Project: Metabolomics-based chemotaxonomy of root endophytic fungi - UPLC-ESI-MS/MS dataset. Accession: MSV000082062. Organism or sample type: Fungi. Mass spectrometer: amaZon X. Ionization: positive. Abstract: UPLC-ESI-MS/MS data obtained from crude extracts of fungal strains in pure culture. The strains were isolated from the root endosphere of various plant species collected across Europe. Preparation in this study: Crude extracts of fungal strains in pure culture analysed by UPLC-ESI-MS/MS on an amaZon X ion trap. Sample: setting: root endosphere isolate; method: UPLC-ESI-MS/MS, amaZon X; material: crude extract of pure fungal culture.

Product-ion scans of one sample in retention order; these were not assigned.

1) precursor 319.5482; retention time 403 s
291.026 <15>, 289.024 <23>, 288.046 <100>, 259.040 <10>, 222.049 <14>, 221.060 <14>, 217.007 <25>, 204.044 <9>, 203.005 <11>, 190.016 <29>

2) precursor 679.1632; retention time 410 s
662.042 <6>, 660.053 <11>, 360.052 <18>, 359.064 <94>, 344.072 <17>, 343.081 <100>, 341.115 <8>, 334.144 <8>

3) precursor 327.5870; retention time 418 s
310.184 <11>, 309.106 <100>, 291.082 <18>, 281.176 <30>, 267.108 <9>, 263.109 <21>, 227.135 <11>, 225.093 <10>, 211.086 <7>, 175.020 <7>

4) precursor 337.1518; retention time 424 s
319.074 <26>, 318.066 <24>, 317.073 <100>, 277.049 <5>, 222.057 <18>, 207.093 <9>

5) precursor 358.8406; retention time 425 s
326.049 <12>, 325.031 <78>, 283.018 <12>, 256.001 <10>, 254.966 <72>, 224.972 <27>, 223.995 <100>, 222.969 <10>, 213.964 <15>, 213.023 <79>

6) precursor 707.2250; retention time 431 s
374.062 <21>, 373.067 <93>, 358.034 <17>, 357.053 <100>

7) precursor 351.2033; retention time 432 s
333.097 <20>, 320.067 <13>, 319.071 <100>, 292.168 <5>, 291.114 <14>, 288.105 <4>, 259.032 <5>, 223.047 <7>, 222.043 <62>

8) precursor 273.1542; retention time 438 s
256.072 <5>, 255.078 <68>, 204.028 <8>, 203.036 <100>, 199.027 <20>, 185.041 <19>

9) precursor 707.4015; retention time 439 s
689.029 <10>, 688.219 <6>, 657.045 <14>, 643.092 <8>, 370.155 <22>, 369.171 <100>, 361.096 <7>, 360.040 <22>, 359.095 <35>, 343.196 <8>

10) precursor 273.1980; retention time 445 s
255.044 <56>, 253.148 <19>, 228.068 <14>, 227.135 <9>, 203.050 <100>, 199.065 <23>, 184.996 <23>, 161.118 <7>, 121.034 <11>, 111.046 <9>

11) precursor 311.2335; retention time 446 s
293.118 <83>, 283.179 <17>, 265.122 <100>, 255.032 <19>, 251.139 <27>, 237.165 <15>, 226.140 <16>, 225.127 <56>, 223.096 <24>, 171.136 <16>

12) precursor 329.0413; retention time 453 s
311.120 <100>, 309.151 <82>, 293.139 <25>, 283.161 <43>, 281.148 <23>, 269.170 <21>, 265.144 <21>, 257.135 <33>, 239.152 <23>, 225.179 <19>

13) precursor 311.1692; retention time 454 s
293.118 <100>, 283.143 <28>, 275.102 <28>, 269.134 <43>, 265.150 <100>, 255.102 <30>, 251.137 <56>, 239.107 <31>, 225.165 <39>, 211.092 <32>

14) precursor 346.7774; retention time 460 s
329.145 <66>, 327.211 <13>, 311.145 <65>, 293.144 <13>, 275.122 <10>, 258.120 <10>, 257.124 <100>, 239.089 <13>, 231.151 <11>, 211.089 <10>

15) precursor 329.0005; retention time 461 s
311.133 <100>, 309.104 <13>, 293.133 <19>, 283.166 <20>, 265.131 <20>, 257.102 <56>, 255.122 <12>, 225.143 <11>, 213.155 <9>, 211.085 <13>

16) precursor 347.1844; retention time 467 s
329.132 <71>, 327.153 <55>, 311.132 <68>, 309.144 <18>, 293.161 <11>, 258.109 <17>, 257.126 <100>, 239.078 <11>, 231.118 <16>, 211.141 <12>

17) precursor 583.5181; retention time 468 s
567.088 <5>, 566.031 <26>, 565.055 <100>, 549.101 <4>, 548.098 <18>, 547.104 <39>, 530.074 <12>, 529.097 <21>

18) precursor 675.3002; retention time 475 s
657.265 <30>, 639.325 <21>, 329.169 <61>, 312.138 <20>, 311.159 <100>, 293.169 <30>, 283.203 <31>, 265.187 <28>, 225.165 <16>, 209.147 <16>

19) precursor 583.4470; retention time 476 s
567.097 <10>, 566.073 <21>, 565.052 <100>, 549.072 <10>, 548.060 <23>, 547.079 <78>, 530.114 <18>, 529.103 <31>, 501.102 <6>, 217.071 <5>

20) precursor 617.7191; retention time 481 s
599.257 <22>, 512.240 <15>, 444.208 <31>, 443.246 <100>, 426.238 <13>, 425.237 <70>, 407.234 <11>, 339.227 <11>, 338.203 <61>, 310.208 <23>

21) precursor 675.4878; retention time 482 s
659.164 <34>, 658.263 <39>, 657.178 <88>, 640.199 <20>, 502.050 <22>, 329.106 <29>, 312.199 <22>, 311.199 <100>, 293.110 <29>, 283.205 <31>

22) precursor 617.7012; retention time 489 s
600.032 <44>, 599.266 <56>, 598.244 <39>, 499.338 <29>, 444.255 <30>, 443.207 <100>, 425.239 <70>, 338.216 <71>, 327.980 <49>, 310.276 <23>

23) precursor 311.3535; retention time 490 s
297.048 <86>, 293.115 <100>, 283.146 <33>, 265.167 <63>, 264.173 <24>, 263.090 <35>, 255.099 <34>, 251.136 <26>, 237.044 <55>, 225.126 <34>

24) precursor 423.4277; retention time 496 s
407.167 <34>, 405.288 <44>, 404.448 <27>, 369.157 <44>, 368.149 <27>, 351.055 <100>, 323.121 <31>, 296.166 <25>, 295.144 <75>, 281.039 <35>

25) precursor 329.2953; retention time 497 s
312.100 <13>, 311.142 <100>, 293.136 <28>, 283.154 <15>, 269.168 <10>, 265.191 <11>, 255.195 <11>, 227.069 <8>, 209.151 <8>, 185.101 <8>

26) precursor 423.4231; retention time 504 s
407.218 <24>, 406.208 <43>, 405.228 <100>, 404.210 <36>, 403.794 <20>, 382.183 <30>, 363.121 <22>, 351.240 <26>, 350.187 <20>, 251.214 <22>

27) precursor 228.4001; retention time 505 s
225.866 <50>, 211.053 <35>, 209.170 <19>, 209.033 <66>, 200.081 <5>, 191.084 <100>, 171.081 <29>, 168.053 <52>, 135.053 <20>

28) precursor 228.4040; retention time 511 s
209.098 <89>, 200.209 <28>, 199.146 <10>, 192.991 <32>, 191.162 <62>, 175.053 <23>, 172.084 <20>, 171.084 <100>, 150.991 <17>, 143.020 <51>

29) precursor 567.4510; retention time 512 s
551.053 <6>, 550.064 <31>, 549.092 <90>, 533.096 <12>, 532.072 <28>, 531.063 <100>, 513.097 <6>, 377.203 <10>

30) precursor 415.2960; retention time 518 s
397.127 <13>, 295.038 <29>, 279.044 <6>, 277.046 <11>, 259.062 <6>, 246.895 <4>, 133.050 <14>, 127.027 <7>, 120.099 <8>, 119.098 <100>
